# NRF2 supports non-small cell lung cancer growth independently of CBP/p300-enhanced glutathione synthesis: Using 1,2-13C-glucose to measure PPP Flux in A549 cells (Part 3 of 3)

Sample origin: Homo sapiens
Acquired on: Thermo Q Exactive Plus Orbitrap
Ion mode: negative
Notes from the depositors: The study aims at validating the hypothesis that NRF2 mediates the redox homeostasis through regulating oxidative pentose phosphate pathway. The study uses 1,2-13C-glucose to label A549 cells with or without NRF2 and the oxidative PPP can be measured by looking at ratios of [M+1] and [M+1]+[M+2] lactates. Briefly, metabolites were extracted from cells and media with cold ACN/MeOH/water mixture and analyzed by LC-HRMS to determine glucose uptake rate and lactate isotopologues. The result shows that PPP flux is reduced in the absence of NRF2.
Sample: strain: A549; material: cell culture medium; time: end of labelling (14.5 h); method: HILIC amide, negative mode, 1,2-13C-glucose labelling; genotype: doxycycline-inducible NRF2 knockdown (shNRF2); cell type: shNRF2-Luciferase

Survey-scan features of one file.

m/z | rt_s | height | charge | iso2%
163.895 | 83 | 4.6e5 | - | -
116.922 | 84 | 8.1e4 | - | -
140.985 | 84 | 4.6e5 | - | -
121.013 | 84 | 8.0e4 | - | -
438.794 | 85 | 2.0e5 | - | -
248.846 | 85 | 5.3e5 | - | -
100.003 | 85 | 2.0e5 | - | -
130.991 | 85 | 6.0e5 | - | -
134.894 | 85 | 1.2e6 | - | -
122.024 | 86 | 8.8e4 | - | -
135.970 | 86 | 1.0e6 | - | -
248.986 | 86 | 8.3e5 | - | -
157.122 | 86 | 4.4e5 | 1 | -
339.904 | 86 | 2.5e5 | - | -
256.961 | 86 | 1.4e5 | - | -
117.927 | 86 | 1.6e6 | - | -
72.992 | 86 | 3.7e5 | - | -
99.019 | 86 | 1.2e5 | - | -
156.990 | 87 | 9.4e5 | - | -
249.100 | 87 | 5.9e5 | - | -
168.998 | 87 | 1.8e5 | - | -
116.969 | 87 | 1.1e5 | - | -
137.966 | 87 | 8.1e4 | - | -
281.983 | 87 | 7.9e4 | - | -
401.078 | 87 | 1.0e5 | - | -
227.092 | 88 | 1.3e5 | - | -
100.003 | 88 | 2.6e5 | - | -
134.894 | 88 | 1.1e6 | - | -
135.970 | 88 | 1.0e6 | - | -
248.846 | 88 | 5.6e5 | - | -
232.924 | 88 | 3.5e5 | - | -
157.086 | 88 | 2.4e5 | - | -
350.255 | 88 | 1.1e5 | - | -
60.019 | 89 | 2.0e5 | - | -
99.924 | 89 | 1.6e5 | - | -
222.968 | 89 | 1.2e5 | - | -
119.016 | 89 | 1.2e6 | - | -
112.998 | 89 | 1.1e5 | - | -
169.877 | 89 | 2.1e5 | - | -
95.951 | 89 | 1.7e5 | - | -
292.946 | 89 | 1.3e5 | - | -
337.236 | 89 | 8.2e4 | - | -
249.099 | 90 | 5.5e5 | - | -
119.946 | 90 | 2.1e5 | - | -
248.948 | 90 | 9.1e4 | - | -
66.009 | 90 | 8.4e4 | - | -
116.968 | 90 | 1.1e5 | - | -
134.893 | 90 | 1.2e6 | - | -
249.005 | 90 | 8.4e4 | - | -
135.970 | 91 | 1.0e6 | - | -
228.160 | 91 | 1.6e5 | - | -
111.080 | 91 | 1.0e5 | - | -
117.927 | 91 | 1.5e6 | - | -
168.998 | 91 | 2.5e5 | - | -
298.060 | 91 | 1.0e5 | - | -
116.933 | 91 | 1.9e5 | - | -
237.951 | 91 | 9.0e4 | - | -
268.094 | 92 | 7.9e4 | - | -
248.846 | 92 | 5.3e5 | - | -
146.907 | 92 | 1.6e5 | - | -
109.039 | 92 | 3.9e5 | - | -
383.881 | 92 | 6.2e5 | - | -
381.881 | 92 | 6.1e5 | - | -
140.985 | 93 | 3.5e5 | - | -
169.876 | 93 | 2.4e5 | - | -
99.924 | 93 | 1.9e5 | - | -
117.927 | 93 | 1.5e6 | - | -
119.016 | 93 | 1.2e6 | - | -
354.086 | 93 | 1.1e5 | - | -
155.070 | 93 | 3.3e5 | - | -
310.902 | 93 | 9.7e4 | - | -
127.000 | 93 | 1.0e6 | - | -
145.086 | 93 | 9.4e4 | - | -
398.124 | 93 | 8.9e4 | - | -
183.006 | 94 | 1.5e5 | - | -
274.880 | 94 | 9.1e4 | - | -
210.025 | 94 | 7.9e4 | - | -
116.933 | 94 | 2.0e5 | - | -
207.050 | 94 | 1.8e5 | - | -
248.998 | 94 | 1.3e5 | - | -
248.944 | 94 | 1.2e5 | - | -
249.100 | 95 | 5.2e5 | - | -
303.013 | 95 | 1.8e5 | - | -
350.860 | 95 | 1.2e5 | - | -
116.969 | 95 | 1.1e5 | - | -
119.946 | 96 | 2.3e5 | - | -
371.255 | 96 | 1.9e5 | - | -
137.023 | 96 | 1.1e5 | - | -
75.007 | 96 | 1.7e5 | - | -
147.029 | 96 | 1.5e5 | - | -
425.123 | 96 | 1.3e5 | 1 | -
135.970 | 97 | 9.2e5 | - | -
248.847 | 97 | 5.3e5 | - | -
173.117 | 97 | 1.1e5 | - | -
159.914 | 97 | 9.4e4 | - | -
143.990 | 97 | 8.9e4 | - | -
119.016 | 97 | 1.1e6 | - | -
129.018 | 97 | 1.2e5 | - | -
240.036 | 97 | 1.0e5 | - | -
90.017 | 98 | 9.3e5 | - | -
209.045 | 98 | 2.7e5 | - | -
176.842 | 98 | 1.2e5 | - | -
175.107 | 98 | 1.2e5 | - | -
117.018 | 98 | 1.1e5 | - | -
221.030 | 98 | 8.4e4 | - | -
89.014 | 98 | 6.0e5 | - | -
111.019 | 98 | 1.8e5 | - | -
116.933 | 98 | 1.7e5 | - | -
267.047 | 98 | 1.1e5 | - | -
116.968 | 98 | 1.0e5 | - | -
169.874 | 98 | 8.4e4 | - | -
75.007 | 98 | 2.1e5 | - | -
248.948 | 99 | 1.2e5 | - | -
135.970 | 99 | 1.1e6 | - | -
125.042 | 99 | 1.5e5 | - | -
434.251 | 99 | 1.2e5 | - | -
249.100 | 100 | 5.4e5 | - | -
89.023 | 100 | 2.1e5 | - | -
177.040 | 100 | 1.2e5 | - | -
166.050 | 100 | 8.6e4 | - | -
116.933 | 101 | 2.1e5 | - | -
200.016 | 101 | 9.3e4 | - | -
169.876 | 101 | 2.7e5 | - | -
89.014 | 101 | 1.6e6 | - | -
248.846 | 101 | 5.3e5 | - | -
172.021 | 101 | 2.3e5 | - | -
60.019 | 101 | 2.0e5 | - | -
60.001 | 101 | 1.4e5 | - | -
203.026 | 101 | 1.1e5 | - | -
121.013 | 101 | 8.3e4 | - | -
117.927 | 101 | 1.4e6 | - | -
214.144 | 101 | 1.6e5 | - | -
86.023 | 102 | 1.2e5 | - | -
241.108 | 102 | 1.1e5 | - | -
60.019 | 102 | 2.2e5 | - | -
270.073 | 102 | 1.1e5 | - | -
263.984 | 102 | 1.1e5 | - | -
185.081 | 102 | 9.9e4 | - | -
147.976 | 102 | 8.7e4 | - | -
130.991 | 102 | 7.0e5 | - | -
89.014 | 102 | 1.4e6 | - | -
113.023 | 102 | 1.4e5 | - | -
217.020 | 103 | 2.3e5 | - | -
71.013 | 103 | 2.0e5 | - | -
174.996 | 103 | 1.7e5 | - | -
169.011 | 103 | 9.2e4 | - | -
248.944 | 103 | 8.0e4 | - | -
101.023 | 103 | 7.9e5 | 1 | -
249.100 | 103 | 5.5e5 | - | -
184.084 | 103 | 8.7e4 | - | -
60.031 | 103 | 1.4e5 | - | -
90.026 | 103 | 1.3e5 | - | -
215.023 | 104 | 6.2e5 | - | -
88.011 | 104 | 4.1e5 | - | -
225.052 | 104 | 8.8e4 | - | -
132.037 | 104 | 4.7e5 | - | -
99.924 | 104 | 1.5e5 | - | -
190.883 | 104 | 1.5e5 | - | -
239.068 | 104 | 1.2e5 | - | -
128.034 | 104 | 1.1e5 | - | -
339.200 | 104 | 1.0e5 | - | -
193.069 | 104 | 8.8e4 | - | -
262.989 | 104 | 8.1e4 | - | -
116.968 | 104 | 1.0e5 | - | -
220.060 | 104 | 9.4e4 | - | -
279.160 | 105 | 2.1e5 | - | -
86.032 | 105 | 1.3e5 | - | -
117.927 | 105 | 1.4e6 | - | -
150.048 | 105 | 2.5e5 | - | -
116.933 | 105 | 1.9e5 | - | -
119.016 | 105 | 1.2e6 | - | -
114.027 | 105 | 8.5e5 | - | -
192.066 | 105 | 7.6e5 | - | -
179.046 | 105 | 4.2e5 | - | -
142.019 | 105 | 3.1e5 | - | -
72.016 | 105 | 8.0e4 | - | -
94.979 | 105 | 1.6e6 | - | -
115.075 | 105 | 4.1e5 | - | -
61.019 | 105 | 2.0e5 | - | -
248.994 | 105 | 1.7e5 | - | -
176.038 | 105 | 1.6e5 | - | -
131.070 | 105 | 1.2e5 | - | -
92.024 | 105 | 1.1e5 | - | -
237.951 | 105 | 8.5e4 | - | -
143.020 | 105 | 8.1e4 | - | -
337.906 | 106 | 5.0e5 | - | -
99.924 | 106 | 1.7e5 | - | -
168.066 | 106 | 1.4e5 | - | -
117.927 | 106 | 1.5e6 | - | -
131.034 | 107 | 9.7e4 | - | -
116.969 | 107 | 9.5e4 | - | -
94.979 | 107 | 1.5e6 | - | -
257.054 | 107 | 2.7e5 | - | -
230.034 | 107 | 1.6e5 | - | -
95.979 | 107 | 9.8e4 | - | -
379.252 | 107 | 9.1e4 | - | -
249.096 | 108 | 3.5e5 | - | -
248.846 | 108 | 5.4e5 | - | -
119.034 | 108 | 1.6e6 | - | -
248.956 | 108 | 3.2e5 | - | -
89.023 | 108 | 3.1e5 | - | -
99.924 | 109 | 1.8e5 | - | -
248.948 | 109 | 1.2e5 | - | -
112.014 | 109 | 1.1e5 | - | -
118.021 | 109 | 9.7e4 | - | -
249.002 | 109 | 8.7e4 | - | -
116.971 | 109 | 8.3e4 | - | -
116.933 | 109 | 1.7e5 | - | -
134.893 | 109 | 1.2e6 | - | -
127.000 | 109 | 9.7e5 | - | -
173.957 | 109 | 1.2e5 | - | -
158.988 | 110 | 1.1e5 | - | -
63.991 | 110 | 9.1e4 | - | -
169.876 | 111 | 2.5e5 | - | -
249.100 | 111 | 5.3e5 | - | -
116.968 | 111 | 1.0e5 | - | -
119.016 | 111 | 1.2e6 | - | -
135.970 | 111 | 9.0e5 | - | -
242.043 | 111 | 2.5e5 | 1 | -
99.924 | 111 | 1.6e5 | - | -
62.003 | 111 | 1.2e5 | - | -
562.874 | 111 | 8.0e4 | - | -
121.029 | 111 | 3.6e5 | - | -
256.961 | 112 | 1.6e5 | - | -
265.148 | 112 | 1.0e5 | - | -
211.097 | 112 | 1.0e5 | - | -
159.102 | 112 | 1.2e5 | - | -
248.846 | 113 | 5.3e5 | - | -
261.134 | 113 | 1.2e5 | - | -
119.016 | 113 | 1.2e6 | - | -
213.982 | 113 | 1.8e5 | - | -
140.985 | 113 | 4.2e5 | - | -
178.050 | 113 | 2.1e5 | - | -
137.009 | 113 | 1.2e5 | - | -
99.044 | 113 | 9.6e4 | - | -
112.984 | 114 | 6.3e5 | - | -
85.028 | 114 | 2.1e5 | - | -
121.028 | 114 | 1.0e6 | - | -
238.134 | 114 | 3.8e5 | - | -
99.924 | 114 | 2.2e5 | - | -
131.060 | 114 | 1.0e5 | - | -
127.000 | 114 | 1.0e6 | - | -
314.930 | 114 | 1.6e5 | - | -
99.044 | 114 | 1.2e5 | - | -
274.880 | 114 | 8.5e4 | - | -
298.156 | 114 | 1.2e5 | - | -
292.891 | 114 | 8.8e4 | - | -
114.933 | 115 | 9.6e5 | - | -
249.100 | 115 | 5.3e5 | - | -
97.039 | 115 | 1.2e5 | - | -
135.970 | 115 | 9.7e5 | - | -
89.023 | 115 | 1.9e5 | - | -
115.919 | 115 | 1.7e5 | - | -
337.236 | 115 | 8.1e4 | - | -
132.899 | 115 | 1.3e5 | - | -
201.905 | 115 | 1.2e5 | - | -
268.094 | 115 | 1.1e5 | - | -
239.138 | 115 | 9.3e4 | - | -
137.891 | 115 | 8.2e4 | - | -
253.074 | 116 | 1.1e5 | - | -
272.883 | 116 | 7.9e5 | - | -
264.945 | 116 | 1.3e5 | - | -
248.948 | 116 | 1.2e5 | - | -
82.040 | 116 | 1.3e5 | - | -
351.221 | 116 | 1.3e5 | - | -
174.104 | 117 | 1.1e5 | - | -
248.998 | 117 | 1.1e5 | - | -
137.023 | 117 | 8.8e4 | - | -
390.847 | 117 | 1.6e5 | - | -
314.995 | 117 | 8.1e4 | - | -
116.933 | 118 | 2.0e5 | - | -
116.969 | 118 | 9.6e4 | - | -
88.003 | 118 | 8.9e4 | - | -
113.034 | 118 | 8.1e4 | - | -
346.260 | 118 | 9.7e4 | - | -
119.034 | 118 | 1.6e6 | - | -
116.933 | 118 | 2.3e5 | - | -
392.846 | 118 | 1.8e5 | - | -
350.860 | 118 | 1.1e5 | - | -
119.016 | 118 | 1.2e6 | - | -
248.847 | 118 | 5.3e5 | - | -
129.055 | 118 | 3.2e5 | - | -
146.907 | 118 | 1.5e5 | - | -
266.078 | 118 | 9.9e4 | - | -
310.902 | 118 | 8.8e4 | - | -
169.877 | 119 | 2.7e5 | - | -
124.000 | 119 | 2.5e5 | - | -
135.019 | 119 | 1.4e5 | - | -
158.081 | 119 | 9.4e4 | - | -
132.922 | 119 | 3.1e5 | - | -
135.970 | 120 | 1.1e6 | - | -
165.021 | 120 | 1.7e5 | - | -
192.883 | 120 | 1.6e5 | - | -
117.927 | 120 | 1.3e6 | - | -
249.100 | 120 | 5.3e5 | - | -
116.933 | 120 | 2.0e5 | - | -
166.017 | 120 | 1.8e5 | - | -
237.951 | 120 | 8.3e4 | - | -
370.916 | 120 | 8.0e4 | - | -
171.065 | 120 | 1.1e5 | - | -
116.923 | 120 | 8.2e4 | - | -
127.000 | 121 | 9.4e5 | - | -
251.059 | 121 | 1.2e5 | - | -
117.927 | 121 | 1.3e6 | - | -
258.046 | 121 | 2.3e5 | - | -
248.846 | 122 | 4.9e5 | - | -
117.054 | 122 | 2.7e5 | - | -
223.019 | 122 | 1.4e5 | - | -
100.030 | 122 | 1.3e5 | - | -
116.886 | 122 | 9.1e4 | - | -
135.970 | 122 | 9.1e5 | - | -
117.927 | 123 | 1.6e6 | - | -
135.894 | 123 | 8.3e5 | - | -
249.100 | 123 | 5.0e5 | - | -
140.985 | 123 | 4.0e5 | - | -
286.912 | 123 | 2.7e5 | - | -
114.935 | 123 | 4.6e5 | - | -
167.877 | 123 | 3.7e5 | - | -
169.877 | 123 | 3.3e5 | - | -
171.873 | 123 | 1.1e5 | - | -
236.953 | 124 | 9.4e5 | - | -
213.879 | 124 | 2.0e5 | - | -
216.853 | 124 | 1.6e5 | - | -
95.979 | 124 | 9.5e4 | - | -
134.944 | 124 | 2.0e5 | - | -
257.819 | 124 | 1.8e5 | - | -
255.822 | 124 | 1.6e5 | - | -
215.876 | 124 | 9.8e4 | - | -
277.007 | 124 | 8.1e4 | - | -
195.905 | 124 | 1.5e6 | - | -
135.970 | 124 | 9.8e5 | - | -
119.946 | 124 | 5.0e5 | - | -
134.844 | 124 | 1.9e5 | - | -
187.046 | 124 | 1.5e5 | - | -
237.952 | 124 | 1.5e5 | - | -
96.968 | 124 | 1.5e5 | - | -
125.899 | 124 | 1.2e5 | - | -
294.982 | 124 | 1.1e5 | - | -
329.153 | 124 | 9.1e4 | - | -
340.926 | 124 | 8.0e4 | - | -
266.115 | 125 | 1.5e6 | 1 | -
231.027 | 125 | 1.0e6 | 1 | 34
130.991 | 125 | 8.6e5 | - | -
213.017 | 125 | 7.3e5 | 1 | -
215.023 | 125 | 6.5e5 | - | -
310.036 | 125 | 6.1e5 | 1 | -
176.038 | 125 | 4.3e5 | - | -
431.229 | 125 | 3.9e5 | 1 | -
196.903 | 125 | 3.7e5 | - | -
170.832 | 125 | 2.9e5 | - | -
217.020 | 125 | 2.4e5 | - | -
168.835 | 125 | 1.6e5 | - | -
122.975 | 125 | 1.3e5 | - | -
401.078 | 125 | 1.2e5 | - | -
144.040 | 125 | 1.1e5 | - | -
302.091 | 125 | 1.0e5 | - | -
127.050 | 125 | 9.9e4 | - | -
273.038 | 125 | 9.5e4 | - | -
375.099 | 125 | 8.3e4 | - | -
285.271 | 125 | 8.2e4 | - | -
186.076 | 125 | 8.2e4 | - | -
155.910 | 125 | 1.2e6 | - | -
209.948 | 125 | 1.1e6 | 1 | 16
157.907 | 125 | 8.9e5 | - | -
275.036 | 125 | 4.7e5 | - | -
175.000 | 125 | 4.1e5 | - | -
398.104 | 125 | 3.5e5 | 1 | -
271.041 | 125 | 2.5e5 | - | -
316.890 | 125 | 2.4e5 | 1 | -
243.027 | 125 | 1.6e5 | - | -
304.013 | 125 | 1.6e5 | - | -
277.096 | 125 | 1.2e5 | - | -
295.085 | 125 | 1.0e5 | - | -
302.064 | 125 | 9.5e4 | - | -
241.050 | 125 | 8.8e4 | - | -
314.083 | 125 | 8.7e4 | - | -
275.981 | 125 | 8.5e4 | - | -
344.075 | 125 | 8.5e4 | - | -
309.101 | 125 | 8.0e4 | - | -
134.888 | 125 | 4.2e5 | - | -
134.944 | 125 | 4.1e5 | - | -
348.898 | 125 | 2.5e5 | - | -
159.905 | 125 | 2.3e5 | - | -
243.046 | 125 | 2.2e5 | - | -
162.841 | 125 | 1.5e5 | - | -
150.886 | 125 | 1.5e5 | - | -
121.943 | 125 | 1.4e5 | - | -
197.957 | 125 | 1.3e5 | - | -
262.784 | 125 | 1.2e5 | - | -
161.841 | 125 | 1.0e5 | - | -
228.027 | 125 | 9.2e4 | - | -
278.758 | 125 | 8.8e4 | - | -
185.045 | 125 | 8.5e4 | - | -
442.142 | 125 | 8.3e4 | - | -
210.842 | 125 | 8.3e4 | - | -
284.775 | 125 | 8.2e4 | - | -
329.064 | 125 | 8.2e4 | - | -
169.833 | 125 | 1.4e6 | - | -
167.836 | 125 | 1.1e6 | - | -
160.934 | 125 | 1.1e6 | - | -
